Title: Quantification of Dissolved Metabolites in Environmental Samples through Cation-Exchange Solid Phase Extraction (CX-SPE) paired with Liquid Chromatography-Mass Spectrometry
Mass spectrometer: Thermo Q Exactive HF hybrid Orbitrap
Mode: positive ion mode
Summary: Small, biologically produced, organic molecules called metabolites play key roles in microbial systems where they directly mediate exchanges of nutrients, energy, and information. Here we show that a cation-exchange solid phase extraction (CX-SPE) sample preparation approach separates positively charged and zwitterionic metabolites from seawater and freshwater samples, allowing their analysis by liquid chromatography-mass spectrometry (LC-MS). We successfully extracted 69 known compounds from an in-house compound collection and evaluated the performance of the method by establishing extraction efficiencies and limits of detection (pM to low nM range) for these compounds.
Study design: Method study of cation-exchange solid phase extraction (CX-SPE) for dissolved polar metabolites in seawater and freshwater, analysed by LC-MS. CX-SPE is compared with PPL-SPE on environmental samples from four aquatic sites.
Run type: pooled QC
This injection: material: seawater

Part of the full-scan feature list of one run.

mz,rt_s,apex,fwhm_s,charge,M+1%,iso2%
312.041,892,1.8e4,15,-,-,-
86.072,892,1.6e4,15,-,-,-
638.709,892,1.5e4,14,-,-,-
700.713,892,1.5e4,8,-,-,-
115.051,892,1.5e4,60,-,-,-
139.075,892,1.4e4,11,-,-,-
150.091,892,1.4e4,98,-,-,-
167.107,892,1.4e4,55,-,-,-
278.862,893,9.9e4,20,-,-,-
460.815,893,5.4e4,22,-,-,-
591.404,893,2.0e4,27,-,-,-
335.102,893,1.7e4,11,-,-,-
399.347,893,1.5e4,25,-,-,-
356.839,893,1.5e4,18,-,-,-
280.859,893,1.4e4,14,-,-,-
141.066,893,1.4e4,45,-,-,-
77.039,893,1.4e4,23,-,-,-
180.102,893,1.4e4,57,-,-,-
384.832,894,4.7e4,19,-,-,-
455.860,894,2.5e4,17,-,-,-
257.128,894,1.7e4,15,-,-,-
211.169,894,1.4e4,16,-,-,-
60.067,895,9.6e4,741,-,-,-
372.926,895,6.5e4,11,-,-,-
105.045,895,6.0e4,4,-,-,-
259.928,895,2.2e4,13,-,-,-
360.855,895,1.7e4,11,-,-,-
533.350,895,1.5e4,16,-,-,-
261.943,895,1.5e4,18,-,-,-
164.107,895,1.5e4,38,-,-,-
251.985,895,1.3e4,21,-,-,-
497.832,895,5.2e4,15,-,-,-
487.921,895,5.0e4,11,-,-,-
216.079,895,3.6e4,9,-,-,-
727.819,895,3.0e4,11,-,-,-
722.864,895,3.0e4,9,-,-,-
492.324,895,1.6e4,75,-,-,-
195.088,895,1.6e4,35,-,-,-
273.907,895,1.3e4,7,-,-,-
158.081,895,1.3e4,30,-,-,-
252.977,896,1.0e5,10,-,-,-
240.906,896,8.3e4,16,-,-,-
612.825,896,5.0e4,13,-,-,-
607.870,896,4.4e4,12,-,-,-
290.073,896,4.4e4,10,-,-,-
235.951,896,3.6e4,11,-,-,-
482.965,896,3.3e4,9,-,-,-
218.975,896,2.8e4,15,-,-,-
597.959,896,2.8e4,8,-,-,-
717.908,896,2.2e4,7,-,-,-
335.910,896,1.8e4,14,-,-,-
363.016,896,1.6e4,5,-,-,-
147.055,896,1.5e4,15,-,-,-
139.979,896,1.3e4,10,-,-,-
248.022,897,4.2e4,9,-,-,-
602.915,897,4.1e4,10,-,-,-
367.971,897,4.0e4,9,-,-,-
737.730,897,2.5e4,14,-,-,-
352.260,897,1.8e4,105,-,-,-
120.957,897,1.6e4,12,-,-,-
450.904,897,1.6e4,9,-,-,-
181.170,897,1.5e4,41,-,-,-
397.974,897,1.3e4,27,-,-,-
150.113,897,1.3e4,11,-,-,-
105.045,898,5.7e4,6,-,-,-
158.913,898,5.5e4,27,-,-,-
260.001,898,2.8e4,13,-,-,-
732.775,898,2.5e4,13,-,-,-
179.010,898,2.5e4,15,-,-,-
475.972,898,1.3e4,23,-,-,-
162.103,898,1.3e4,52,-,-,-
194.085,899,9.8e4,17,-,-,-
377.882,899,8.2e4,14,-,-,-
492.876,899,6.1e4,12,-,-,-
398.812,899,5.9e4,18,-,-,-
252.138,899,5.5e4,16,-,-,-
617.781,899,4.4e4,15,-,-,-
144.934,899,4.4e4,26,-,-,-
343.296,899,3.5e4,27,-,-,-
742.686,899,2.6e4,15,-,-,-
580.764,899,2.2e4,18,-,-,-
713.874,899,2.2e4,16,-,-,-
349.118,899,2.0e4,7,-,-,-
303.914,899,1.7e4,16,-,-,-
614.821,899,1.5e4,8,-,-,-
273.147,899,1.4e4,17,-,-,-
622.736,900,4.8e4,17,-,-,-
451.994,900,1.9e4,21,-,-,-
210.113,900,1.5e4,13,-,-,-
264.892,900,1.5e4,19,-,-,-
183.102,900,1.4e4,41,-,-,-
619.776,900,1.4e4,9,-,-,-
189.114,900,1.4e4,70,-,-,-
518.761,901,3.1e4,17,-,-,-
524.769,902,5.8e4,10,-,-,-
504.782,902,2.4e4,18,-,-,-
644.718,902,2.2e4,8,-,-,-
240.957,902,1.8e4,42,-,-,-
239.149,902,1.5e4,324,-,-,-
473.976,903,9.4e4,27,-,-,-
313.144,903,2.3e4,350,-,-,-
286.866,903,2.1e4,34,-,-,-
546.751,903,2.1e4,6,-,-,-
420.793,903,1.8e4,28,-,-,-
90.056,903,1.4e4,26,-,-,-
325.897,903,1.4e4,17,-,-,-
322.826,904,2.2e4,28,-,-,-
346.844,905,5.1e4,30,-,-,-
426.801,905,4.5e4,14,-,-,-
448.783,905,2.2e4,13,-,-,-
495.958,905,2.1e4,28,-,-,-
308.848,905,1.6e4,20,-,-,-
167.093,905,1.4e4,49,-,-,-
166.916,906,4.4e4,42,-,-,-
498.855,906,1.8e4,53,-,-,-
466.991,906,1.4e4,26,-,-,-
362.848,906,1.4e4,10,-,-,-
135.102,908,1.4e4,54,-,-,-
245.079,909,2.1e4,98,-,-,-
220.887,912,4.0e4,65,-,-,-
224.876,912,1.5e4,42,-,-,-
105.045,913,5.7e4,7,-,-,-
420.877,913,2.2e4,61,-,-,-
213.094,913,1.7e4,13,-,-,-
86.097,913,1.5e4,79,-,-,-
397.990,913,1.4e4,44,-,-,-
376.008,915,3.9e4,47,-,-,-
222.879,915,3.1e4,30,-,-,-
412.816,915,2.0e4,29,-,-,-
328.843,915,1.5e4,48,-,-,-
326.851,915,1.4e4,44,-,-,-
405.200,916,3.5e4,84,-,-,-
360.868,916,2.5e4,50,-,-,-
342.900,916,1.8e4,86,-,-,-
464.842,916,1.7e4,79,-,-,-
304.860,916,1.5e4,38,-,-,-
300.928,916,1.5e4,20,-,-,-
206.909,916,1.4e4,64,-,-,-
262.872,917,2.3e4,53,-,-,-
442.860,918,2.4e4,124,-,-,-
238.889,918,1.9e4,101,-,-,-
146.118,918,1.4e4,40,-,-,-
137.082,918,1.4e4,17,-,-,-
161.129,920,1.5e4,84,-,-,-
115.964,922,2.3e4,44,-,-,-
158.986,922,2.2e4,13,-,-,-
74.080,922,1.7e4,36,-,-,-
140.118,922,1.7e4,136,-,-,-
384.221,922,1.5e4,36,-,-,-
167.107,922,1.4e4,15,-,-,-
252.138,922,1.4e4,88,-,-,-
139.098,922,1.3e4,32,-,-,-
335.978,923,1.7e4,74,-,-,-
294.952,927,4.6e4,283,-,-,-
292.036,927,2.2e4,58,-,-,-
142.098,927,1.8e4,144,-,-,-
382.850,927,1.5e4,35,-,-,-
402.016,927,1.3e4,15,-,-,-
213.094,928,1.7e4,5,-,-,-
314.018,930,1.3e4,37,-,-,-
198.124,931,1.8e4,187,-,-,-
542.819,933,1.5e4,103,-,-,-
520.837,937,1.8e4,84,-,-,-
256.059,938,3.4e4,384,-,-,-
97.051,940,1.4e4,23,-,-,-
105.045,942,5.3e4,29,-,-,-
193.095,943,2.4e4,231,-,-,-
268.250,943,1.7e4,215,-,-,-
213.094,943,1.7e4,25,-,-,-
164.007,945,9.7e4,721,-,-,-
118.117,945,1.6e4,217,-,-,-
415.212,949,1.4e4,86,-,-,-
137.082,951,1.4e4,26,-,-,-
722.509,961,1.6e4,84,-,-,-
241.155,961,1.3e4,22,-,-,-
105.045,971,5.3e4,11,-,-,-
170.097,973,1.5e4,66,-,-,-
150.091,973,1.4e4,283,-,-,-
108.045,974,1.3e4,30,-,-,-
184.889,975,4.4e4,25,-,-,-
224.882,975,2.2e4,22,-,-,-
213.094,975,1.7e4,20,-,-,-
264.846,976,2.0e4,18,-,-,-
304.838,976,1.7e4,19,-,-,-
162.907,977,2.5e4,19,-,-,-
155.087,978,6.0e4,391,-,-,-
212.074,978,3.3e4,8,-,-,-
369.101,979,1.5e4,20,-,-,-
210.930,979,1.3e4,55,-,-,-
200.968,983,1.8e4,88,-,-,-
209.013,984,1.8e4,70,-,-,-
452.881,984,1.4e4,13,-,-,-
250.025,990,2.9e4,75,-,-,-
194.997,990,1.8e4,61,-,-,-
399.347,990,1.4e4,26,-,-,-
178.986,991,3.7e4,80,-,-,-
222.950,991,1.5e4,81,-,-,-
207.018,992,4.7e4,71,-,-,-
139.988,993,5.0e4,95,-,-,-
230.917,993,3.4e4,72,-,-,-
193.002,995,4.4e4,69,-,-,-
208.934,995,3.0e4,75,-,-,-
186.953,995,2.1e4,75,-,-,-
232.998,995,1.7e4,114,-,-,-
276.962,995,1.6e4,59,-,-,-
105.045,996,4.8e4,8,-,-,-
212.033,997,7.1e4,382,-,-,-
232.912,997,1.3e4,57,-,-,-
126.970,998,3.5e4,77,-,-,-
180.982,998,1.7e4,77,-,-,-
165.991,998,1.4e4,58,-,-,-
141.983,999,2.4e4,73,-,-,-
214.984,999,2.2e4,63,-,-,-
158.986,999,1.6e4,70,-,-,-
108.081,999,1.3e4,15,-,-,-
254.980,1001,1.8e4,59,-,-,-
164.971,1002,1.7e4,95,-,-,-
87.092,1004,8.8e4,10,-,-,-
133.097,1006,6.9e4,42,-,-,-
188.128,1006,1.4e4,18,-,-,-
105.045,1009,4.5e4,11,-,-,-
103.051,1010,1.4e4,32,-,-,-
96.056,1011,7.4e4,18,-,-,-
421.874,1011,1.4e4,94,-,-,-
474.894,1011,1.4e4,180,-,-,-
70.066,1012,8.3e4,30,-,-,-
112.062,1012,7.4e4,11,-,-,-
120.056,1012,3.4e4,12,-,-,-
70.041,1012,2.2e4,17,-,-,-
113.046,1012,1.3e4,18,-,-,-
212.075,1013,4.5e4,7,-,-,-
304.900,1013,3.2e4,206,-,-,-
444.852,1013,1.4e4,64,-,-,-
97.051,1014,2.1e4,17,-,-,-
401.888,1017,2.3e4,158,-,-,-
167.093,1017,1.3e4,114,-,-,-
84.081,1019,1.5e4,33,-,-,-
176.140,1021,2.0e4,298,-,-,-
105.045,1024,4.2e4,30,-,-,-
266.915,1026,3.2e4,232,-,-,-
105.111,1027,7.2e4,20,-,-,-
380.874,1031,1.4e4,38,-,-,-
244.933,1032,3.6e4,192,-,-,-
396.917,1032,3.4e4,252,-,-,-
426.842,1032,1.3e4,9,-,-,-
322.910,1033,5.1e4,252,-,-,-
422.869,1033,4.3e4,289,-,-,-
404.859,1033,1.9e4,168,-,-,-
191.018,1033,1.3e4,23,-,-,-
542.819,1036,1.4e4,81,-,-,-
103.051,1037,1.4e4,36,-,-,-
400.888,1040,7.6e4,301,-,-,-
300.928,1044,1.5e4,18,-,-,-
102.075,1045,1.4e4,134,-,-,-
97.051,1048,1.5e4,20,-,-,-
70.041,1050,1.5e4,21,-,-,-
212.075,1051,4.0e4,12,-,-,-
391.961,1052,1.7e4,176,-,-,-
105.045,1055,4.8e4,39,-,-,-
382.877,1055,3.3e4,226,-,-,-
444.852,1056,1.5e4,57,-,-,-
366.874,1062,1.8e4,227,-,-,-
344.892,1063,3.4e4,222,-,-,-
464.842,1065,1.7e4,188,-,-,-
181.170,1066,1.4e4,309,-,-,-
156.991,1071,5.4e4,5,-,-,-
158.986,1071,2.2e4,8,-,-,-
399.891,1076,2.2e4,199,-,-,-
482.837,1079,1.4e4,81,-,-,-
158.986,1080,4.8e4,3,-,-,-
115.964,1080,4.2e4,5,-,-,-
74.080,1080,2.1e4,7,-,-,-
140.118,1080,2.1e4,43,-,-,-
105.045,1091,4.2e4,50,-,-,-
326.882,1091,1.3e4,39,-,-,-
269.125,1092,1.4e4,31,-,-,-
112.062,1093,6.6e4,11,-,-,-
212.075,1093,4.1e4,39,-,-,-
120.056,1093,3.0e4,16,-,-,-
108.045,1093,1.9e4,15,-,-,-
506.852,1093,1.7e4,173,-,-,-
191.018,1093,1.4e4,74,-,-,-
85.051,1093,1.4e4,30,-,-,-
229.199,1093,1.3e4,18,-,-,-
70.041,1094,1.6e4,29,-,-,-
136.062,1097,1.5e4,135,-,-,-
352.260,1099,1.3e4,92,-,-,-
321.914,1102,1.7e4,163,-,-,-
202.180,1106,2.2e4,495,-,-,-
420.877,1109,1.5e4,38,-,-,-
151.050,1111,1.3e4,7,-,-,-
213.094,1112,1.5e4,35,-,-,-
87.092,1120,9.1e4,9,-,-,-
158.986,1120,1.4e4,14,-,-,-
128.071,1121,1.4e4,64,-,-,-
212.936,1124,1.4e4,45,-,-,-
87.092,1136,9.7e4,7,-,-,-
112.062,1142,5.0e4,15,-,-,-
120.056,1142,2.7e4,19,-,-,-
70.041,1142,1.9e4,11,-,-,-
97.051,1142,1.8e4,20,-,-,-
147.113,1143,2.3e4,39,-,-,-
252.025,1146,2.5e4,263,-,-,-
84.081,1148,1.5e4,58,-,-,-
108.045,1149,1.5e4,18,-,-,-
105.045,1151,3.9e4,21,-,-,-
113.046,1151,1.3e4,34,-,-,-
382.849,1154,1.4e4,47,-,-,-
300.885,1157,3.5e4,206,-,-,-
218.949,1158,1.3e4,25,-,-,-
220.926,1159,1.5e4,141,-,-,-
313.176,1159,1.4e4,58,-,-,-
412.390,1160,1.4e4,31,-,-,-
139.075,1160,1.3e4,22,-,-,-
141.114,1161,1.7e4,132,-,-,-
474.894,1161,1.4e4,8,-,-,-
121.029,1161,1.4e4,25,-,-,-
111.081,1162,1.3e4,90,-,-,-
141.102,1164,1.3e4,61,-,-,-
143.154,1166,1.5e4,219,-,-,-
209.154,1168,1.6e4,198,-,-,-
252.929,1170,1.4e4,84,-,-,-
166.975,1172,3.8e4,384,-,-,-
111.039,1178,1.5e4,52,-,-,-
105.045,1179,3.7e4,115,-,-,-
362.023,1184,3.1e4,242,-,-,-
297.960,1184,2.6e4,157,-,-,-
506.852,1185,1.4e4,28,-,-,-
164.107,1187,1.5e4,297,-,-,-
198.124,1189,1.5e4,95,-,-,-
141.091,1191,1.4e4,41,-,-,-
223.977,1192,1.5e4,33,-,-,-
296.053,1194,3.8e4,377,-,-,-
476.842,1194,1.4e4,31,-,-,-
86.097,1202,1.5e4,80,-,-,-
506.852,1202,1.5e4,90,-,-,-
156.991,1205,1.0e5,4,-,-,-
102.067,1205,7.1e4,4,-,-,-
130.098,1205,5.7e4,4,-,-,-
158.986,1205,4.1e4,3,-,-,-
115.964,1205,3.6e4,5,-,-,-
116.082,1205,3.3e4,4,-,-,-
102.034,1205,2.0e4,261,-,-,-
167.093,1205,1.7e4,53,-,-,-
139.098,1205,1.5e4,31,-,-,-
108.045,1205,1.5e4,45,-,-,-
145.097,1205,1.4e4,30,-,-,-
86.072,1207,1.5e4,124,-,-,-
170.097,1207,1.3e4,52,-,-,-
378.902,1208,1.7e4,98,-,-,-
120.941,1208,1.5e4,232,-,-,-
356.856,1209,1.6e4,116,-,-,-
382.849,1209,1.5e4,40,-,-,-
375.937,1210,2.2e4,185,-,-,-
278.903,1214,3.5e4,381,-,-,-
402.016,1220,1.8e4,207,-,-,-
328.843,1222,2.0e4,157,-,-,-
224.100,1222,1.4e4,43,-,-,-
444.850,1223,1.4e4,29,-,-,-
486.865,1225,1.6e4,158,-,-,-
218.896,1225,1.4e4,49,-,-,-
187.108,1226,1.3e4,87,-,-,-
167.154,1228,1.5e4,243,-,-,-
197.017,1232,3.2e4,273,-,-,-
88.022,1232,1.4e4,80,-,-,-
135.102,1234,1.4e4,20,-,-,-
188.128,1234,1.3e4,13,-,-,-
149.060,1235,1.6e4,97,-,-,-
70.041,1236,1.8e4,26,-,-,-
108.045,1236,1.6e4,31,-,-,-
112.062,1237,5.0e4,18,-,-,-
97.051,1237,1.9e4,28,-,-,-
416.842,1237,1.4e4,96,-,-,-
474.268,1240,1.4e4,36,-,-,-
148.112,1240,1.4e4,29,-,-,-
142.004,1240,1.4e4,54,-,-,-
82.946,1242,2.4e4,380,-,-,-
442.275,1242,1.4e4,41,-,-,-
226.122,1243,1.5e4,66,-,-,-
252.929,1243,1.4e4,36,-,-,-
214.984,1244,1.7e4,166,-,-,-
140.959,1245,3.8e4,382,-,-,-
240.919,1245,2.6e4,193,-,-,-
102.013,1245,2.4e4,182,-,-,-
334.865,1245,1.5e4,35,-,-,-
322.867,1245,1.4e4,75,-,-,-
162.929,1246,6.8e4,197,-,-,-
198.001,1246,4.8e4,272,-,-,-
464.883,1247,2.2e4,152,-,-,-
136.062,1247,1.3e4,69,-,-,-
452.881,1248,2.6e4,140,-,-,-
206.046,1248,1.4e4,46,-,-,-
399.347,1248,1.3e4,65,-,-,-
156.102,1249,1.4e4,17,-,-,-
310.877,1251,8.1e4,190,-,-,-
98.061,1251,1.8e4,180,-,-,-
382.849,1251,1.5e4,43,-,-,-
250.892,1252,5.4e4,207,-,-,-
380.875,1252,3.8e4,148,-,-,-
376.849,1252,3.7e4,143,-,-,-
